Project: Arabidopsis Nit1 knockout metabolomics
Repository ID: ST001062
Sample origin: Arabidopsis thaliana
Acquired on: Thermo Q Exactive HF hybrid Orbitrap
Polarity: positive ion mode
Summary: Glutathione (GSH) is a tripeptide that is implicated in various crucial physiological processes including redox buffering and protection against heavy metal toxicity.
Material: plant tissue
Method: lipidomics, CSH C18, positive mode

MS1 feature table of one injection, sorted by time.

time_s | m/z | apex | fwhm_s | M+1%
58 | 316.2275 | 6.2e5 | 3 | 23
59 | 200.2011 | 6.1e5 | 3 | 14
59 | 294.2068 | 2.0e6 | 3 | 16
59 | 322.2381 | 6.4e5 | 3 | 19
60 | 308.2564 | 4.9e6 | 4 | 18
60 | 268.2638 | 3.6e6 | 4 | 18
61 | 480.3537 | 1.2e6 | 2 | 31
62 | 267.1859 | 1.9e6 | 9 | -
62 | 422.3746 | 9.8e5 | 4 | 27
63 | 267.1726 | 1.7e6 | 3 | 12
63 | 367.2460 | 5.4e5 | 3 | 24
64 | 520.3405 | 2.0e6 | 3 | 28
64 | 163.1330 | 1.3e6 | 8 | -
64 | 383.2586 | 1.0e6 | 3 | 29
65 | 599.4105 | 1.7e6 | 21 | 49
65 | 271.2272 | 6.1e5 | 5 | 18
66 | 286.2381 | 7.0e5 | 2 | 19
67 | 313.1438 | 4.1e6 | 3 | 21
67 | 149.0236 | 3.8e6 | 12 | -
67 | 358.2017 | 2.7e6 | 3 | 23
67 | 318.3007 | 1.6e6 | 3 | 19
67 | 335.1257 | 9.6e5 | 3 | 24
68 | 520.3406 | 2.6e6 | 3 | 25
68 | 131.1293 | 9.4e5 | 6 | -
69 | 268.1942 | 2.4e6 | 3 | -
69 | 184.0998 | 1.1e6 | 3 | 10
69 | 277.2166 | 6.5e5 | 3 | 18
69 | 466.2935 | 9.8e5 | 3 | 26
70 | 295.2272 | 6.8e5 | 3 | 16
72 | 399.2511 | 3.7e6 | 3 | 19
72 | 357.3005 | 5.5e5 | 6 | 27
72 | 409.2742 | 2.8e6 | 3 | 30
72 | 317.1153 | 1.6e6 | 3 | 15
72 | 579.2936 | 1.5e6 | 2 | 40
72 | 366.2643 | 1.3e6 | 4 | 26
72 | 397.2931 | 8.6e5 | 6 | -
73 | 674.4404 | 2.1e6 | 3 | 39
74 | 264.2537 | 4.6e6 | 3 | 13
74 | 292.2849 | 2.8e6 | 2 | 18
74 | 308.2798 | 2.7e6 | 2 | 18
74 | 291.2534 | 1.7e6 | 3 | 19
74 | 269.2091 | 1.1e6 | 2 | -
74 | 336.3113 | 6.0e5 | 2 | -
75 | 214.0994 | 8.5e5 | 23 | -
75 | 488.2753 | 3.0e6 | 3 | 27
75 | 355.2847 | 1.9e6 | 4 | 26
75 | 510.2574 | 1.2e6 | 4 | 24
76 | 418.3531 | 4.1e6 | 3 | 23
76 | 390.3219 | 2.3e6 | 4 | 22
76 | 373.2953 | 1.7e6 | 4 | 22
77 | 149.0235 | 3.6e6 | 3 | -
79 | 1045.3281 | 4.7e6 | 4 | 15
79 | 1045.0776 | 3.4e6 | 4 | 113
79 | 1045.8292 | 2.8e6 | 4 | 5
79 | 1044.8274 | 1.4e6 | 5 | -
79 | 502.3169 | 1.1e6 | 3 | 33
79 | 530.3484 | 7.4e5 | 3 | 38
79 | 485.2903 | 5.9e5 | 3 | 37
80 | 690.4352 | 7.4e5 | 3 | 36
80 | 260.2377 | 7.4e5 | 2 | 24
80 | 1048.8315 | 6.0e5 | 4 | 76
81 | 141.0006 | 2.8e6 | 27 | -
83 | 496.3405 | 2.9e6 | 3 | 27
84 | 409.2743 | 1.7e6 | 4 | 29
84 | 302.3057 | 5.5e5 | 3 | 17
85 | 395.2774 | 3.2e6 | 3 | 22
85 | 418.3533 | 1.4e6 | 3 | 23
85 | 390.3219 | 1.2e6 | 3 | 26
85 | 454.2935 | 7.2e5 | 3 | 19
85 | 355.2849 | 5.4e5 | 3 | 24
86 | 291.2323 | 9.9e5 | 3 | 21
87 | 149.0236 | 3.6e6 | 5 | -
87 | 332.3316 | 1.4e6 | 3 | 30
88 | 273.2064 | 5.4e5 | 2 | 15
88 | 259.1478 | 5.4e5 | 6 | -
89 | 367.2637 | 2.1e6 | 2 | 27
89 | 349.2530 | 5.5e5 | 3 | -
89 | 300.2901 | 7.9e5 | 3 | 17
91 | 228.2325 | 1.2e6 | 3 | 18
91 | 375.3222 | 5.4e5 | 3 | 22
91 | 619.4359 | 6.3e5 | 3 | 46
92 | 305.2479 | 8.0e5 | 7 | 24
93 | 293.2478 | 9.5e5 | 2 | 20
94 | 510.3561 | 4.3e6 | 3 | 28
94 | 149.0236 | 4.0e6 | 9 | -
94 | 676.4560 | 3.0e6 | 3 | 38
94 | 634.4530 | 6.7e5 | 3 | 40
94 | 583.4154 | 2.4e6 | 5 | 48
94 | 546.4008 | 8.5e5 | 3 | 24
94 | 590.4271 | 8.4e5 | 3 | 28
95 | 214.0803 | 1.1e6 | 26 | -
95 | 242.2845 | 1.2e6 | 3 | 14
95 | 370.2956 | 1.0e6 | 3 | 23
95 | 458.3482 | 8.3e5 | 3 | 27
95 | 502.3743 | 7.6e5 | 3 | 33
96 | 375.2510 | 1.7e6 | 3 | 23
96 | 414.3219 | 7.6e5 | 3 | 28
96 | 299.2584 | 9.0e5 | 4 | 19
97 | 284.3314 | 9.4e5 | 3 | 20
97 | 214.1020 | 8.7e5 | 38 | 9
98 | 702.4718 | 2.7e6 | 4 | 41
98 | 375.3222 | 1.3e6 | 3 | 23
98 | 172.1334 | 6.0e5 | 3 | -
99 | 256.3000 | 5.6e5 | 4 | 17
100 | 375.2683 | 2.6e6 | 2 | 30
100 | 427.2671 | 1.6e6 | 7 | 20
100 | 422.3117 | 9.5e5 | 6 | 28
100 | 314.2694 | 6.3e5 | 3 | 23
100 | 393.2793 | 4.4e6 | 3 | 30
100 | 149.0236 | 4.2e6 | 2 | -
101 | 370.2957 | 3.3e6 | 2 | 24
101 | 398.3270 | 8.3e5 | 2 | 23
101 | 391.2250 | 8.2e5 | 3 | 23
101 | 341.2845 | 5.6e5 | 3 | -
101 | 433.2097 | 5.4e5 | 2 | -
101 | 353.2690 | 1.6e6 | 3 | 24
102 | 660.4246 | 2.9e6 | 3 | 36
102 | 692.4510 | 1.3e6 | 3 | 42
102 | 682.4069 | 6.5e5 | 3 | 39
103 | 127.5864 | 6.9e5 | 3 | -
103 | 590.2971 | 6.2e5 | 4 | 27
103 | 600.3262 | 5.5e5 | 3 | 35
103 | 548.3120 | 5.4e5 | 2 | 23
104 | 149.0236 | 4.3e6 | 4 | -
104 | 141.0006 | 3.0e6 | 24 | 6
104 | 530.3487 | 6.6e5 | 3 | 43
105 | 174.1280 | 5.0e6 | 2 | 11
105 | 326.3786 | 2.1e6 | 3 | 21
106 | 718.4669 | 1.2e6 | 4 | 40
106 | 639.4031 | 5.5e5 | 19 | -
107 | 149.0236 | 4.6e6 | 3 | -
107 | 786.4929 | 7.5e5 | 3 | 48
107 | 674.4404 | 6.2e5 | 5 | 34
111 | 149.0236 | 4.6e6 | 3 | -
111 | 676.4198 | 1.3e6 | 2 | 29
111 | 401.2843 | 9.3e5 | 3 | 31
112 | 812.5086 | 9.3e5 | 4 | 49
112 | 375.2687 | 5.6e5 | 3 | 30
113 | 523.2464 | 2.2e6 | 3 | 29
113 | 529.3279 | 1.4e6 | 3 | -
113 | 666.4352 | 1.2e6 | 3 | 42
113 | 275.2585 | 8.9e5 | 3 | 13
113 | 336.3113 | 6.9e5 | 2 | 24
113 | 292.2849 | 5.4e5 | 3 | -
113 | 337.2013 | 1.5e6 | 3 | 21
113 | 572.3956 | 1.2e6 | 3 | 59
113 | 435.2898 | 8.8e5 | 4 | 36
116 | 770.4615 | 1.0e6 | 3 | 41
117 | 579.3664 | 1.6e6 | 3 | 40
117 | 602.4440 | 1.4e6 | 3 | 45
118 | 141.0006 | 2.7e6 | 6 | -
118 | 574.4112 | 1.7e6 | 3 | 36
118 | 393.2793 | 6.3e5 | 5 | 26
118 | 149.0235 | 5.4e6 | 3 | -
119 | 507.2723 | 1.4e6 | 3 | 36
119 | 485.2903 | 1.4e6 | 3 | 31
119 | 285.2216 | 9.5e5 | 6 | 22
120 | 786.4926 | 5.5e5 | 3 | 55
120 | 306.3006 | 6.8e5 | 7 | 19
120 | 289.2740 | 5.5e5 | 6 | -
122 | 617.4209 | 2.1e6 | 11 | 43
122 | 377.2666 | 8.2e5 | 3 | 25
122 | 756.4452 | 6.2e5 | 3 | 43
123 | 259.2059 | 3.0e6 | 3 | 21
123 | 141.0006 | 2.8e6 | 24 | 7
123 | 214.1018 | 9.4e5 | 5 | -
124 | 623.4079 | 3.4e6 | 7 | -
124 | 704.4872 | 4.9e6 | 2 | 39
124 | 530.3484 | 1.6e6 | 3 | 31
124 | 507.2723 | 1.1e6 | 3 | 32
124 | 502.3168 | 7.0e5 | 2 | 32
124 | 485.2903 | 6.9e5 | 3 | 26
126 | 479.3526 | 8.4e5 | 3 | 35
126 | 537.3558 | 6.7e5 | 3 | 41
127 | 163.1330 | 1.4e6 | 50 | -
127 | 255.2321 | 1.1e6 | 2 | 15
127 | 300.2900 | 6.2e5 | 3 | 13
127 | 524.3720 | 7.1e5 | 3 | 25
127 | 624.4114 | 1.4e6 | 7 | 26
128 | 360.3629 | 5.3e5 | 3 | 24
129 | 372.3112 | 1.6e6 | 3 | 23
129 | 355.2849 | 7.1e5 | 3 | 24
130 | 684.4225 | 1.7e6 | 3 | 37
130 | 706.4044 | 9.5e5 | 3 | 28
131 | 565.4050 | 4.5e6 | 3 | 41
131 | 181.1225 | 2.0e6 | 3 | 10
132 | 507.2724 | 6.0e5 | 6 | 33
132 | 485.2905 | 5.4e5 | 4 | 29
133 | 720.4823 | 1.8e6 | 5 | 48
134 | 650.4401 | 8.6e5 | 5 | 36
135 | 581.3998 | 5.8e5 | 3 | 44
137 | 623.4079 | 4.2e6 | 3 | 49
137 | 260.2376 | 1.0e6 | 3 | 21
137 | 646.4842 | 8.6e5 | 3 | 47
137 | 438.3795 | 6.7e5 | 3 | 25
137 | 801.4771 | 6.7e5 | 3 | 54
137 | 565.4048 | 5.5e6 | 3 | 43
137 | 181.1225 | 3.1e6 | 3 | 11
137 | 427.3035 | 7.1e5 | 3 | 26
138 | 256.2637 | 2.6e6 | 3 | 16
